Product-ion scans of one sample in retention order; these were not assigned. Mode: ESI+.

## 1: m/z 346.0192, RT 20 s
> 99.0864 10;
> 115.1162 30;
> 124.9590 8;
> 141.0934 8;
> 154.0202 9;
> 172.9769 11;
> 194.0127 12;
> 196.0280 15;
> 212.0241 8;
> 214.0379 25;
> 240.0153 13;
> 241.9948 17;
> 256.0098 13;
> 258.0240 17;
> 284.0021 57;
> 285.9829 17;
> 302.0122 100;
> 327.9916 14

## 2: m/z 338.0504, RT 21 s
> 71.0382 16;
> 73.0381 3;
> 88.0647 14;
> 90.0634 3;
> 105.0883 5;
> 144.1024 4;
> 177.0437 100;
> 179.0404 89;
> 232.0433 5;
> 285.0461 17;
> 293.0992 2

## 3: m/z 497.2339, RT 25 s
> 136.9402 75;
> 218.9429 45;
> 234.9167 33;
> 300.9461 18;
> 316.9210 73;
> 332.8933 13;
> 398.9232 20;
> 414.8978 4;
> 497.2357 100

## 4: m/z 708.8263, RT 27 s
> 136.9419 19;
> 218.9447 15;
> 234.9173 39;
> 316.9193 41;
> 332.8939 43;
> 414.8825 6;
> 414.8970 23;
> 414.9183 6;
> 430.8640 4;
> 512.8719 77;
> 528.8425 14;
> 528.8660 4;
> 529.0633 3;
> 610.7525 4;
> 610.8459 100;
> 626.8277 2;
> 708.8297 53

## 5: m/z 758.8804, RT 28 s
> 136.9391 22;
> 218.9435 28;
> 234.9144 23;
> 300.9463 65;
> 316.9205 100;
> 332.8860 29;
> 382.9532 21;
> 398.9132 10;
> 414.8983 13;
> 480.9248 84;
> 496.8906 23;
> 496.9083 12;
> 496.9244 8;
> 562.9310 42;
> 578.8999 62;
> 594.8703 57;
> 660.9125 81;
> 758.8748 92

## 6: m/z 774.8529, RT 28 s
> 136.9383 8;
> 218.9456 14;
> 234.9157 24;
> 300.9550 25;
> 316.9199 60;
> 332.8897 22;
> 382.9383 8;
> 383.0046 5;
> 398.9196 14;
> 414.8949 13;
> 480.9257 40;
> 496.8974 39;
> 512.8823 12;
> 578.9005 61;
> 594.8488 7;
> 594.8734 58;
> 676.8721 38;
> 774.8530 100

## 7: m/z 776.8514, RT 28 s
> 218.9480 42;
> 220.9347 29;
> 316.9225 57;
> 318.9190 56;
> 340.8851 40;
> 416.8918 33;
> 480.9348 37;
> 498.8964 32;
> 520.8484 33;
> 580.9015 44;
> 581.0165 39;
> 596.8727 33;
> 618.8470 34;
> 678.8318 49;
> 678.9028 61;
> 716.8074 100;
> 716.8432 29;
> 776.8555 99

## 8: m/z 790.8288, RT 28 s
> 136.9428 19;
> 218.9446 12;
> 234.9164 35;
> 316.9207 100;
> 332.8931 36;
> 398.9211 4;
> 414.8986 36;
> 496.8964 48;
> 512.8692 42;
> 512.8832 38;
> 594.8621 52;
> 594.8904 16;
> 610.8454 76;
> 610.8746 5;
> 626.8295 12;
> 692.8463 21;
> 730.7855 11;
> 790.8394 74

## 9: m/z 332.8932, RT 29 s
> 136.9405 100;
> 234.9171 83;
> 235.0518 2;
> 272.9554 2;
> 332.8926 24

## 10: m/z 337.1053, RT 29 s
> 96.9267 7;
> 136.9402 4;
> 138.9402 13;
> 140.9473 4;
> 161.1288 3;
> 172.9095 4;
> 176.8738 11;
> 178.8735 4;
> 194.9054 2;
> 236.9204 10;
> 238.9193 4;
> 254.9081 6;
> 254.9716 12;
> 255.1000 7;
> 277.1227 3;
> 292.8760 6;
> 319.2240 5;
> 337.1064 100

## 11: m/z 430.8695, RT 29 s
> 136.9395 74;
> 168.9444 4;
> 234.9191 100;
> 270.9572 4;
> 273.0789 6;
> 332.8953 92;
> 368.9982 12;
> 370.9336 5;
> 371.0066 23;
> 430.8669 5

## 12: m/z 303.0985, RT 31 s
> 59.0616 3;
> 121.0986 3;
> 136.9373 1;
> 138.9402 7;
> 138.9654 2;
> 184.1403 4;
> 221.0404 3;
> 303.1012 100

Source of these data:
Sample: run type: pooled QC; method: positive mode
Title: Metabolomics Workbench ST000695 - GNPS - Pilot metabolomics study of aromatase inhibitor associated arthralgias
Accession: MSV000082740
